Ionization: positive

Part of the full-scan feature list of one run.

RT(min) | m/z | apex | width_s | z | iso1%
6.01 | 112.959 | 1.5e1 | 4 | - | -
6.01 | 171.992 | 1.5e1 | 4 | - | -
6.03 | 128.954 | 5.5e1 | 42 | - | -
6.03 | 130.971 | 5.0e1 | 5 | - | -
6.03 | 139.029 | 1.0e1 | 5 | - | -
6.03 | 236.939 | 1.0e1 | 7 | - | -
6.05 | 469.078 | 4.3e1 | 4 | - | -
6.05 | 158.006 | 1.5e1 | 6 | - | -
6.05 | 143.957 | 6.1e0 | 4 | - | -
6.06 | 182.977 | 1.4e1 | 6 | - | -
6.07 | 775.151 | 3.9e1 | 4 | - | -
6.08 | 775.131 | 3.8e1 | 6 | - | -
6.08 | 112.018 | 2.2e1 | 18 | - | -
6.08 | 110.021 | 1.4e1 | 10 | - | -
6.09 | 659.135 | 3.4e1 | 4 | - | -
6.09 | 114.975 | 1.2e1 | 16 | - | -
6.10 | 130.016 | 6.4e0 | 3 | - | -
6.11 | 171.148 | 1.0e1 | 6 | - | -
6.11 | 332.065 | 6.1e0 | 4 | - | -
6.11 | 660.128 | 1.0e1 | 3 | - | -
6.13 | 112.958 | 8.5e0 | 4 | - | -
6.14 | 139.024 | 7.1e0 | 5 | - | -
6.16 | 629.091 | 2.9e1 | 3 | - | -
6.16 | 115.968 | 2.0e1 | 13 | - | -
6.17 | 140.992 | 9.1e0 | 5 | - | -
6.17 | 102.092 | 6.1e0 | 3 | - | -
6.19 | 171.987 | 1.1e1 | 6 | - | -
6.20 | 1463.894 | 7.3e0 | 4 | - | -
6.21 | 823.264 | 1.1e1 | 4 | - | -
6.21 | 149.955 | 9.5e0 | 6 | - | -
6.23 | 557.129 | 2.6e1 | 5 | - | -
6.23 | 156.967 | 1.3e1 | 6 | - | -
6.23 | 145.932 | 1.2e1 | 10 | - | -
6.23 | 114.976 | 1.2e1 | 6 | - | -
6.24 | 111.988 | 3.0e1 | 11 | - | -
6.25 | 113.969 | 5.5e1 | 2 | - | -
6.26 | 143.954 | 6.1e0 | 5 | - | -
6.27 | 186.956 | 4.3e1 | 11 | - | -
6.27 | 158.008 | 1.2e1 | 7 | - | -
6.27 | 112.020 | 2.4e1 | 8 | - | -
6.27 | 102.014 | 6.4e0 | 5 | - | -
6.28 | 100.513 | 1.6e1 | 7 | - | -
6.28 | 169.982 | 1.3e1 | 6 | - | -
6.29 | 689.150 | 4.3e1 | 4 | - | -
6.29 | 117.934 | 6.1e0 | 5 | - | -
6.31 | 509.102 | 1.3e1 | 4 | - | -
6.32 | 430.103 | 4.2e1 | 5 | - | -
6.32 | 399.180 | 3.5e1 | 4 | - | -
6.33 | 141.960 | 3.6e1 | 3 | - | -
6.33 | 179.142 | 2.4e1 | 4 | - | -
6.33 | 110.020 | 1.9e1 | 13 | - | -
6.33 | 161.134 | 1.7e1 | 3 | - | -
6.33 | 102.033 | 5.5e0 | 4 | - | -
6.34 | 613.111 | 2.4e1 | 4 | - | -
6.34 | 169.976 | 1.6e1 | 7 | - | -
6.34 | 112.520 | 7.1e0 | 5 | - | -
6.36 | 670.129 | 1.4e1 | 2 | - | -
6.37 | 457.080 | 1.6e1 | 3 | - | -
6.38 | 258.868 | 7.1e0 | 3 | - | -
6.39 | 186.956 | 3.5e1 | 5 | - | -
6.39 | 114.972 | 7.1e0 | 3 | - | -
6.40 | 143.967 | 9.1e0 | 6 | - | -
6.41 | 873.092 | 3.9e1 | 5 | - | -
6.43 | 141.962 | 4.1e1 | 16 | - | -
6.44 | 115.968 | 1.9e1 | 5 | - | -
6.44 | 241.878 | 1.2e1 | 6 | - | -
6.45 | 195.130 | 1.4e1 | 4 | - | -
6.46 | 110.020 | 1.5e1 | 4 | - | -
6.49 | 729.131 | 2.9e1 | 4 | - | -
6.52 | 111.984 | 1.2e1 | 5 | - | -
6.54 | 236.927 | 1.2e1 | 3 | - | -
6.55 | 112.019 | 3.0e1 | 14 | - | -
6.55 | 159.962 | 1.4e1 | 8 | - | -
6.55 | 117.938 | 1.1e1 | 5 | - | -
6.55 | 111.520 | 8.1e0 | 8 | - | -
6.60 | 115.967 | 1.3e1 | 8 | - | -
6.60 | 112.963 | 1.3e1 | 7 | - | -
6.60 | 126.964 | 6.1e0 | 6 | - | -
6.60 | 769.278 | 8.1e0 | 4 | - | -
6.60 | 130.017 | 7.1e0 | 4 | - | -
6.62 | 171.993 | 1.7e1 | 12 | - | -
6.66 | 169.981 | 1.4e1 | 4 | - | -
6.66 | 129.956 | 7.1e0 | 4 | - | -
6.66 | 208.939 | 9.1e0 | 4 | - | -
6.67 | 141.965 | 4.6e1 | 6 | - | -
6.67 | 241.875 | 1.2e1 | 5 | - | -
6.67 | 130.002 | 9.1e0 | 3 | - | -
6.68 | 110.022 | 2.2e1 | 17 | - | -
6.70 | 111.984 | 2.0e1 | 4 | - | -
6.70 | 241.884 | 1.0e1 | 4 | - | -
6.71 | 115.966 | 2.1e1 | 8 | - | -
6.73 | 158.000 | 1.7e1 | 6 | - | -
6.73 | 143.960 | 7.5e0 | 5 | - | -
6.74 | 154.986 | 1.6e1 | 6 | - | -
6.76 | 141.960 | 4.5e1 | 4 | - | -
6.77 | 111.526 | 8.1e0 | 4 | - | -
6.78 | 112.520 | 5.7e0 | 11 | - | -
6.79 | 111.984 | 2.0e1 | 3 | - | -
6.80 | 114.972 | 8.1e0 | 5 | - | -
6.81 | 158.003 | 2.0e1 | 5 | - | -
6.81 | 145.929 | 1.7e1 | 6 | - | -
6.82 | 139.019 | 7.1e0 | 5 | - | -
6.82 | 141.964 | 4.6e1 | 4 | - | -
6.82 | 303.867 | 1.1e1 | 8 | - | -
6.82 | 139.025 | 9.1e0 | 7 | - | -
6.85 | 112.020 | 3.0e1 | 20 | - | -
6.85 | 114.967 | 8.1e0 | 3 | - | -
6.86 | 111.989 | 3.1e1 | 4 | - | -
6.87 | 100.512 | 1.8e1 | 10 | - | -
6.87 | 169.973 | 1.3e1 | 4 | - | -
6.87 | 113.015 | 6.4e0 | 8 | - | -
6.88 | 139.985 | 1.4e1 | 6 | - | -
6.89 | 141.961 | 4.8e1 | 15 | - | -
6.90 | 599.129 | 6.1e0 | 4 | - | -
6.90 | 129.957 | 6.1e0 | 5 | - | -
6.91 | 159.960 | 9.1e0 | 6 | - | -
6.92 | 156.961 | 8.1e0 | 3 | - | -
6.95 | 128.955 | 5.5e1 | 44 | - | -
6.96 | 467.247 | 6.1e0 | 5 | - | -
6.98 | 102.097 | 8.6e0 | 14 | - | -
6.98 | 112.520 | 6.7e0 | 4 | - | -
6.99 | 186.952 | 4.1e1 | 7 | - | -
6.99 | 115.968 | 1.6e1 | 6 | - | -
6.99 | 154.993 | 1.4e1 | 5 | - | -
7.01 | 1461.552 | 1.1e1 | 4 | - | -
7.02 | 130.968 | 5.8e1 | 5 | - | -
7.02 | 145.936 | 1.4e1 | 4 | - | -
7.03 | 497.115 | 3.1e1 | 7 | - | -
7.03 | 557.119 | 2.4e1 | 4 | - | -
7.03 | 1461.835 | 1.0e1 | 5 | - | -
7.03 | 114.981 | 1.0e1 | 4 | - | -
7.04 | 171.990 | 1.8e1 | 5 | - | -
7.04 | 100.514 | 1.7e1 | 11 | - | -
7.05 | 111.521 | 8.1e0 | 4 | - | -
7.07 | 102.035 | 6.4e0 | 5 | - | -
7.08 | 182.983 | 1.1e1 | 6 | - | -
7.09 | 112.020 | 3.2e1 | 29 | - | -
7.10 | 426.009 | 9.1e0 | 4 | - | -
7.11 | 186.957 | 3.6e1 | 9 | - | -
7.11 | 111.982 | 1.7e1 | 5 | - | -
7.13 | 114.976 | 1.1e1 | 4 | - | -
7.14 | 141.960 | 3.9e1 | 4 | - | -
7.14 | 111.524 | 1.1e1 | 8 | - | -
7.15 | 549.093 | 2.4e1 | 6 | - | -
7.15 | 712.323 | 1.4e1 | 5 | - | -
7.15 | 130.015 | 7.1e0 | 4 | - | -
7.15 | 267.056 | 2.3e1 | 3 | - | -
7.16 | 385.133 | 2.7e1 | 4 | - | -
7.16 | 235.165 | 1.3e1 | 2 | - | -
7.16 | 112.522 | 7.1e0 | 5 | - | -
7.17 | 383.134 | 5.0e1 | 4 | - | -
7.17 | 177.125 | 2.0e1 | 5 | - | -
7.17 | 213.145 | 1.2e1 | 4 | - | -
7.18 | 135.122 | 1.6e1 | 5 | - | -
7.18 | 375.278 | 1.1e1 | 3 | - | -
7.19 | 360.249 | 2.2e1 | 6 | - | -
7.19 | 112.962 | 1.2e1 | 10 | - | -
7.19 | 241.872 | 1.0e1 | 3 | - | -
7.19 | 182.988 | 8.1e0 | 6 | - | -
7.20 | 374.267 | 3.7e1 | 3 | - | -
7.20 | 557.120 | 2.5e1 | 5 | - | -
7.20 | 111.988 | 1.9e1 | 3 | - | -
7.20 | 213.139 | 1.2e1 | 2 | - | -
7.21 | 149.136 | 2.5e1 | 4 | - | -
7.21 | 154.987 | 1.5e1 | 6 | - | -
7.22 | 169.978 | 1.6e1 | 5 | - | -
7.23 | 159.964 | 1.2e1 | 5 | - | -
7.25 | 115.968 | 1.9e1 | 10 | - | -
7.25 | 558.130 | 1.0e1 | 4 | - | -
7.25 | 102.098 | 8.1e0 | 9 | - | -
7.26 | 497.115 | 3.5e1 | 3 | - | -
7.26 | 110.024 | 2.2e1 | 6 | - | -
7.26 | 616.220 | 1.0e1 | 5 | - | -
7.26 | 211.132 | 6.1e0 | 4 | - | -
7.27 | 114.970 | 1.0e1 | 8 | - | -
7.28 | 117.956 | 1.2e1 | 5 | - | -
7.29 | 111.992 | 2.0e1 | 4 | - | -
7.29 | 112.962 | 1.4e1 | 3 | - | -
7.30 | 112.017 | 2.5e1 | 5 | - | -
7.31 | 141.963 | 4.7e1 | 8 | - | -
7.31 | 156.970 | 1.3e1 | 18 | - | -
7.31 | 549.085 | 1.0e1 | 4 | - | -
7.31 | 143.956 | 1.0e1 | 3 | - | -
7.33 | 449.241 | 7.9e0 | 4 | - | -
7.33 | 102.035 | 6.1e0 | 4 | - | -
7.34 | 110.022 | 2.4e1 | 30 | - | -
7.35 | 110.523 | 6.1e0 | 4 | - | -
7.36 | 485.245 | 1.1e1 | 4 | - | -
7.36 | 126.956 | 6.1e0 | 7 | - | -
7.37 | 111.985 | 2.5e1 | 4 | - | -
7.37 | 169.981 | 1.6e1 | 7 | - | -
7.37 | 112.958 | 1.2e1 | 6 | - | -
7.38 | 236.932 | 9.1e0 | 4 | - | -
7.39 | 117.964 | 9.2e0 | 4 | - | -
7.40 | 143.967 | 1.1e1 | 10 | - | -
7.40 | 176.973 | 7.7e0 | 5 | - | -
7.41 | 141.961 | 4.5e1 | 14 | - | -
7.42 | 102.029 | 1.4e1 | 3 | - | -
7.42 | 402.153 | 7.1e0 | 4 | - | -
7.44 | 128.954 | 5.7e1 | 27 | - | -
